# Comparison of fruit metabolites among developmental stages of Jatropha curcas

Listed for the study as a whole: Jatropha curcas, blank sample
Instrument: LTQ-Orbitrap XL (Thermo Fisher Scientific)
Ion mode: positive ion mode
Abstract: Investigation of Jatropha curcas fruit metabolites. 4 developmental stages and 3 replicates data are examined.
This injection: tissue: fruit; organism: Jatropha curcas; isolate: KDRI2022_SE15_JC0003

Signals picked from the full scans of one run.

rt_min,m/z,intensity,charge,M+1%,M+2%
8.39,262.050,3.4e4,-,-,-
8.42,176.032,1.6e5,-,-,-
8.42,332.134,9.1e4,-,-,-
8.42,125.986,7.2e4,-,-,-
8.42,132.004,6.6e4,-,-,-
8.42,279.047,4.2e4,-,-,-
8.42,301.016,4.1e4,-,-,-
8.42,159.025,3.9e4,-,-,-
8.46,297.058,1.7e5,-,-,-
8.46,297.039,1.1e5,-,-,-
8.46,207.985,5.8e4,-,-,-
8.46,102.034,5.1e4,-,-,-
8.46,150.020,4.1e4,-,-,-
8.49,130.526,1.2e5,-,-,-
8.49,160.097,9.3e4,-,-,-
8.49,162.070,7.1e4,-,-,-
8.49,209.024,4.5e4,-,-,-
8.49,173.117,4.5e4,-,-,-
8.49,159.084,3.7e4,-,-,-
8.49,148.018,3.3e4,-,-,-
8.52,235.175,6.8e4,-,-,-
8.52,235.186,6.4e4,-,-,-
8.52,608.953,5.4e4,-,-,-
8.52,185.117,5.3e4,-,-,-
8.52,201.008,5.1e4,-,-,-
8.52,1125.684,3.5e4,-,-,-
8.52,469.353,3.5e4,-,-,-
8.52,563.832,3.3e4,-,-,-
8.52,287.092,3.0e4,-,-,-
8.56,818.412,3.0e5,-,-,-
8.56,625.275,1.1e5,-,-,-
8.56,607.265,6.4e4,1,30,-
8.56,181.071,6.2e4,-,-,-
8.56,415.197,5.1e4,-,-,-
8.56,547.935,3.2e4,3,81,-
8.56,570.324,3.1e4,2,90,-
8.59,136.062,2.3e5,1,6,-
8.59,308.081,8.6e4,-,-,-
8.59,261.037,3.3e4,-,-,-
8.59,192.061,3.3e4,-,-,-
8.59,188.727,3.2e4,-,-,-
8.62,131.052,1.0e5,-,-,-
8.62,553.261,8.2e4,-,-,-
8.62,541.615,7.1e4,-,-,-
8.62,176.013,5.2e4,-,-,-
8.62,608.619,4.5e4,-,-,-
8.65,197.153,3.3e4,-,-,-
8.69,613.159,4.3e4,-,-,-
8.69,133.032,3.9e4,-,-,-
8.69,122.537,3.8e4,-,-,-
8.69,563.330,3.7e4,-,-,-
8.72,250.050,7.3e4,-,-,-
8.76,551.853,1.2e5,-,-,-
8.76,269.081,9.8e4,-,-,-
8.76,329.139,3.5e4,-,-,-
8.79,412.202,3.2e4,-,-,-
8.82,235.170,3.9e4,-,-,-
8.82,579.608,3.1e4,-,-,-
8.85,342.300,4.3e4,-,-,-
8.85,409.055,3.6e4,-,-,-
8.85,183.138,3.4e4,-,-,-
8.85,171.138,3.3e4,-,-,-
8.89,227.016,8.6e4,-,-,-
8.89,202.029,4.9e4,-,-,-
8.89,207.008,4.9e4,-,-,-
8.89,110.009,3.4e4,-,-,-
8.92,265.092,3.0e5,1,7,-
8.92,187.024,1.2e5,-,-,-
8.92,169.013,6.2e4,-,-,-
8.92,221.060,5.9e4,-,-,-
8.92,135.065,4.9e4,-,-,-
8.92,295.060,4.6e4,-,-,-
8.92,150.014,4.1e4,-,-,-
8.92,207.026,3.6e4,-,-,-
8.92,274.998,3.0e4,-,-,-
8.95,205.034,7.0e4,-,-,-
8.95,113.023,5.6e4,-,-,-
8.99,411.700,6.2e4,-,-,-
8.99,564.601,3.1e4,-,-,-
8.99,251.052,3.1e4,-,-,-
9.02,242.990,5.6e4,-,-,-
9.02,190.065,5.1e4,-,-,-
9.02,194.042,3.5e4,-,-,-
9.02,272.258,3.1e4,-,-,-
9.05,173.056,6.7e4,-,-,-
9.05,444.171,4.2e4,-,-,-
9.05,208.191,4.2e4,-,-,-
9.05,153.016,3.9e4,-,-,-
9.05,556.941,3.0e4,-,-,-
9.08,552.355,4.7e4,-,-,-
9.08,250.092,3.5e4,-,-,-
9.11,235.169,3.8e4,-,-,-
9.15,397.055,2.6e5,-,-,-
9.15,545.944,8.7e4,-,-,-
9.15,641.270,4.1e4,-,-,-
9.15,676.950,3.0e4,-,-,-
9.18,906.428,8.2e4,2,66,-
9.21,589.082,7.5e4,-,-,-
9.21,407.043,6.0e4,-,-,-
9.24,212.008,1.4e5,-,-,-
9.24,612.607,1.2e5,-,-,-
9.24,613.276,9.3e4,-,-,-
9.24,206.026,9.1e4,-,-,-
9.24,308.021,9.1e4,2,26,-
9.24,601.046,6.2e4,-,-,-
9.24,312.980,5.8e4,-,-,-
9.24,183.101,3.8e4,-,-,-
9.24,212.065,3.8e4,-,-,-
9.24,398.058,3.4e4,-,-,-
9.27,238.092,6.7e4,-,-,-
9.27,199.169,3.4e4,-,-,-
9.27,285.279,3.1e4,-,-,-
9.31,104.115,7.7e4,-,-,-
9.34,310.016,3.5e4,-,-,-
9.37,821.907,3.1e4,-,-,-
9.40,348.070,1.3e5,-,-,-
9.40,297.058,1.0e5,-,-,-
9.40,141.091,4.9e4,-,-,-
9.40,145.086,3.4e4,-,-,-
9.40,251.052,3.0e4,-,-,-
9.44,257.247,4.3e4,-,-,-
9.44,121.125,3.3e4,-,-,-
9.47,107.070,5.1e4,-,-,-
9.47,137.132,4.1e4,-,-,-
9.47,169.122,3.7e4,-,-,-
9.47,325.292,3.3e4,-,-,-
9.50,725.234,1.4e5,-,-,-
9.54,664.116,3.6e5,-,-,-
9.54,137.059,1.7e5,-,-,-
9.54,307.024,1.5e5,-,-,-
9.54,207.008,1.1e5,-,-,-
9.54,151.062,1.0e5,-,-,-
9.54,202.029,8.5e4,-,-,-
9.54,221.060,8.3e4,-,-,-
9.54,231.097,8.3e4,-,-,-
9.54,526.339,5.5e4,-,-,-
9.54,148.097,5.3e4,-,-,-
9.54,207.026,4.2e4,-,-,-
9.54,239.112,3.5e4,-,-,-
9.57,122.126,2.2e5,-,-,-
9.57,247.129,2.1e5,-,-,-
9.57,135.065,9.1e4,-,-,-
9.57,218.102,8.8e4,-,-,-
9.57,168.066,8.7e4,-,-,-
9.57,189.123,7.6e4,-,-,-
9.57,187.108,5.0e4,-,-,-
9.57,123.055,4.7e4,-,-,-
9.57,812.920,4.1e4,-,-,-
9.57,205.029,3.9e4,-,-,-
9.57,179.070,3.3e4,-,-,-
9.60,124.039,2.2e5,-,-,-
9.60,235.175,5.6e4,-,-,-
9.60,211.169,3.2e4,-,-,-
9.63,256.129,1.8e5,1,11,-
9.63,139.050,1.7e5,-,-,-
9.63,369.079,3.7e4,-,-,-
9.66,265.092,3.4e5,1,13,-
9.66,187.024,1.7e5,-,-,-
9.66,227.016,1.0e5,-,-,-
9.66,205.034,9.6e4,-,-,-
9.66,1103.702,9.5e4,-,-,-
9.66,421.019,9.4e4,-,-,-
9.66,242.990,8.7e4,-,-,-
9.66,169.013,7.7e4,-,-,-
9.66,250.092,6.5e4,-,-,-
9.66,113.023,5.5e4,-,-,-
9.66,333.082,3.3e4,-,-,-
9.66,577.662,3.3e4,-,-,-
9.66,423.008,3.2e4,-,-,-
9.66,210.065,3.0e4,-,-,-
9.69,323.055,2.9e5,1,12,-
9.69,287.980,1.6e5,-,-,-
9.69,136.507,1.3e5,-,-,-
9.69,157.021,1.2e5,-,-,-
9.69,173.056,1.1e5,-,-,-
9.69,281.008,8.8e4,-,-,-
9.69,817.032,4.5e4,-,-,-
9.69,235.003,4.3e4,-,-,-
9.69,314.021,4.1e4,-,-,-
9.69,199.260,4.1e4,-,-,-
9.69,398.059,3.1e4,-,-,-
9.72,212.008,3.3e5,-,-,-
9.72,308.021,3.0e5,-,-,-
9.72,601.046,2.5e5,1,17,-
9.72,147.029,1.9e5,-,-,-
9.72,438.981,1.5e5,1,15,-
9.72,407.043,1.4e5,-,-,-
9.72,145.513,1.2e5,-,-,-
9.72,589.083,1.2e5,1,24,-
9.72,306.988,1.1e5,1,34,-
9.72,906.429,1.0e5,2,87,-
9.72,238.092,9.9e4,-,-,-
9.72,407.031,8.5e4,-,-,-
9.72,129.018,7.5e4,-,-,-
9.72,385.061,7.5e4,-,-,-
9.72,437.973,7.3e4,-,-,-
9.72,402.088,6.4e4,-,-,-
9.72,302.039,6.3e4,-,-,-
9.72,404.035,6.0e4,-,-,-
9.72,236.999,5.1e4,-,-,-
9.72,308.523,4.6e4,-,-,-
9.72,615.035,4.5e4,-,-,-
9.72,676.616,4.3e4,3,132,-
9.72,256.235,4.2e4,-,-,-
9.72,204.019,3.8e4,-,-,-
9.72,304.024,3.2e4,-,-,-
9.75,309.022,2.0e5,-,-,-
9.75,157.013,7.6e4,-,-,-
9.75,534.936,4.8e4,-,-,-
9.75,149.032,3.5e4,-,-,-
9.75,212.509,3.1e4,-,-,-
9.78,612.941,1.0e5,-,-,-
9.81,171.101,4.3e4,-,-,-
9.84,548.932,3.5e4,-,-,-
9.91,188.128,2.7e5,1,10,-
9.91,835.410,5.0e4,-,-,-
9.94,149.039,3.9e4,-,-,-
9.94,102.094,3.7e4,-,-,-
9.97,162.076,1.5e5,-,-,-
9.97,578.596,4.6e4,-,-,-
9.97,258.206,3.3e4,-,-,-
9.97,172.055,3.2e4,-,-,-
10.00,385.092,7.3e4,-,-,-
10.00,233.023,4.5e4,-,-,-
10.04,151.039,8.0e4,-,-,-
10.07,130.526,7.2e4,-,-,-
10.07,553.930,4.5e4,-,-,-
10.07,116.976,3.8e4,-,-,-
10.07,412.201,3.3e4,-,-,-
10.10,391.284,3.2e5,-,-,-
10.10,130.008,2.1e5,-,-,-
10.10,195.088,2.0e5,-,-,-
10.10,297.058,1.4e5,-,-,-
10.10,436.342,1.1e5,-,-,-
10.10,281.247,8.2e4,-,-,-
10.10,834.407,7.9e4,-,-,-
10.10,235.185,7.9e4,-,-,-
10.10,235.175,7.1e4,-,-,-
10.10,314.269,5.7e4,-,-,-
10.10,153.016,4.4e4,-,-,-
10.10,564.602,3.9e4,-,-,-
10.10,312.013,3.8e4,-,-,-
10.13,251.034,1.9e5,-,-,-
10.13,315.071,9.9e4,-,-,-
10.13,279.159,4.8e4,-,-,-
10.13,578.931,3.5e4,-,-,-
10.17,106.992,7.6e4,-,-,-
10.17,415.699,3.7e4,-,-,-
10.17,157.122,3.2e4,-,-,-
10.20,821.405,3.5e4,-,-,-
10.26,332.134,2.6e5,1,15,-
10.26,193.070,3.1e4,-,-,-
10.33,245.113,8.3e4,-,-,-
10.33,297.040,6.6e4,-,-,-
10.33,235.169,5.1e4,-,-,-
10.33,227.200,3.7e4,-,-,-
10.33,1104.704,3.4e4,-,-,-
10.33,810.391,3.2e4,-,-,-
10.36,127.039,3.6e5,-,-,-
10.36,170.081,1.6e5,-,-,-
10.36,1146.754,1.2e5,-,-,-
10.36,166.035,9.5e4,-,-,-
10.36,188.092,8.1e4,-,-,-
10.36,176.013,6.4e4,-,-,-
10.36,206.102,6.2e4,-,-,-
10.40,255.232,1.9e5,-,-,-
10.40,218.060,1.8e5,-,-,-
10.40,182.985,1.1e5,-,-,-
10.40,125.986,9.2e4,-,-,-
10.40,102.013,7.3e4,-,-,-
10.40,1120.729,5.7e4,-,-,-
10.40,175.036,4.5e4,-,-,-
10.40,279.047,3.7e4,-,-,-
10.40,329.324,3.2e4,-,-,-
10.40,176.055,3.2e4,-,-,-
10.43,342.300,3.5e4,-,-,-
10.46,411.700,1.1e5,-,-,-
10.46,235.175,5.0e4,-,-,-
10.46,132.102,4.6e4,-,-,-
10.46,143.107,3.5e4,-,-,-
10.49,130.050,3.2e5,-,-,-
10.49,188.729,3.4e4,-,-,-
10.53,241.216,6.5e4,-,-,-
10.53,255.120,5.7e4,-,-,-
10.53,174.076,5.4e4,-,-,-
10.53,178.037,4.5e4,-,-,-
10.56,319.062,9.6e4,-,-,-
10.59,308.081,1.6e5,2,22,-
10.59,613.159,1.2e5,-,-,-
10.59,119.107,9.9e4,-,-,-
10.59,120.024,7.8e4,-,-,-
10.62,181.011,9.4e4,-,-,-
10.62,235.186,5.8e4,-,-,-
10.62,412.202,3.7e4,-,-,-
10.62,213.185,3.4e4,-,-,-
10.65,415.448,5.1e4,2,55,-
10.69,235.076,3.2e4,-,-,-
10.72,551.351,2.1e5,-,-,-
10.72,834.909,7.6e4,-,-,-
10.72,608.619,3.2e4,-,-,-
10.75,328.321,1.0e5,-,-,-
10.75,153.016,4.5e4,-,-,-
10.79,134.987,2.8e5,-,-,-
10.79,553.595,6.4e4,-,-,-
10.79,253.216,4.2e4,-,-,-
10.82,564.268,6.1e4,-,-,-
10.85,187.133,3.3e4,-,-,-
10.88,195.063,1.3e5,-,-,-
10.88,251.052,4.3e4,-,-,-
10.88,437.345,3.1e4,-,-,-
10.88,188.730,3.0e4,-,-,-
10.92,141.959,1.6e5,-,-,-
10.92,300.289,8.1e4,1,29,-
10.92,563.933,6.7e4,-,-,-
10.92,314.305,3.3e4,-,-,-
10.92,201.148,3.1e4,-,-,-
11.01,553.261,7.5e4,-,-,-
11.04,579.275,3.7e4,-,-,-
11.04,577.520,3.2e4,-,-,-
11.11,1147.757,8.3e4,1,40,-
11.11,219.134,6.7e4,-,-,-
11.11,178.037,4.0e4,-,-,-
11.11,235.169,3.7e4,-,-,-
11.15,279.232,3.9e4,-,-,-
11.15,129.127,3.9e4,-,-,-
11.15,159.101,3.5e4,-,-,-
11.18,155.107,5.7e4,-,-,-
11.18,225.037,3.4e4,-,-,-
11.21,127.039,3.7e5,-,-,-
11.21,153.016,4.7e4,-,-,-
11.21,250.153,4.1e4,-,-,-
11.21,563.832,3.3e4,-,-,-
11.24,819.415,1.1e5,-,-,-
11.24,116.053,7.2e4,-,-,-
11.24,223.020,3.4e4,-,-,-
11.31,213.148,5.8e4,-,-,-
11.34,1118.722,2.1e5,1,78,-
11.34,237.091,7.2e4,-,-,-
11.34,235.187,5.4e4,-,-,-
11.34,558.919,3.6e4,-,-,-
11.34,535.270,3.3e4,-,-,-
11.37,541.281,2.0e5,-,-,-
11.37,415.197,6.9e4,2,54,-
11.37,1139.652,6.0e4,1,68,-
11.37,207.985,5.3e4,-,-,-
11.37,185.117,4.6e4,-,-,-
11.37,626.279,3.7e4,-,-,-
11.37,273.040,3.5e4,-,-,-
11.40,179.013,1.1e5,-,-,-
11.40,153.016,4.6e4,-,-,-
11.40,546.612,3.5e4,-,-,-
11.43,563.330,5.5e4,-,-,-
11.47,132.102,3.5e5,-,-,-
11.47,219.026,4.4e4,-,-,-
11.47,207.026,3.5e4,-,-,-
11.50,178.036,4.0e4,-,-,-
11.50,570.325,3.3e4,2,65,-
11.50,176.055,3.1e4,-,-,-
11.57,221.092,3.6e5,1,10,-
11.57,189.123,4.1e4,-,-,-
11.57,130.602,3.3e4,-,-,-
11.60,109.028,3.5e4,-,-,-
11.60,264.071,3.2e4,-,-,-
11.60,307.990,3.1e4,-,-,-
11.63,489.146,7.5e4,-,-,-
11.63,315.040,6.6e4,-,-,-
11.63,190.071,6.5e4,-,-,-
11.63,361.064,6.4e4,-,-,-
11.63,229.155,6.2e4,-,-,-
11.63,162.529,4.8e4,-,-,-
11.63,233.149,4.7e4,-,-,-
11.63,421.121,4.1e4,-,-,-
11.63,247.129,3.8e4,-,-,-
11.63,361.046,3.6e4,-,-,-
11.67,139.050,1.1e5,-,-,-
11.67,183.042,7.1e4,-,-,-
11.67,171.534,3.7e4,-,-,-
11.76,193.068,2.1e5,-,-,-
11.76,171.101,4.0e4,-,-,-
11.80,412.202,4.1e4,-,-,-
11.80,212.092,3.7e4,-,-,-
11.83,323.055,5.5e4,-,-,-
11.83,469.353,4.2e4,-,-,-
11.83,535.270,3.8e4,3,67,-
11.86,230.024,2.1e5,-,-,-
11.86,249.055,1.5e5,-,-,-
11.86,279.029,9.6e4,-,-,-
11.86,207.008,7.5e4,-,-,-
11.86,248.034,6.5e4,-,-,-
11.86,188.997,4.8e4,-,-,-
11.86,295.079,4.7e4,-,-,-
11.86,588.274,4.6e4,-,-,-
11.86,263.016,4.0e4,-,-,-
11.86,143.070,3.4e4,-,-,-
11.89,188.055,1.6e5,-,-,-
11.89,145.068,1.1e5,-,-,-
11.89,235.021,5.3e4,-,-,-
11.89,558.586,3.7e4,-,-,-
11.89,213.980,3.4e4,-,-,-
11.89,120.021,3.3e4,-,-,-
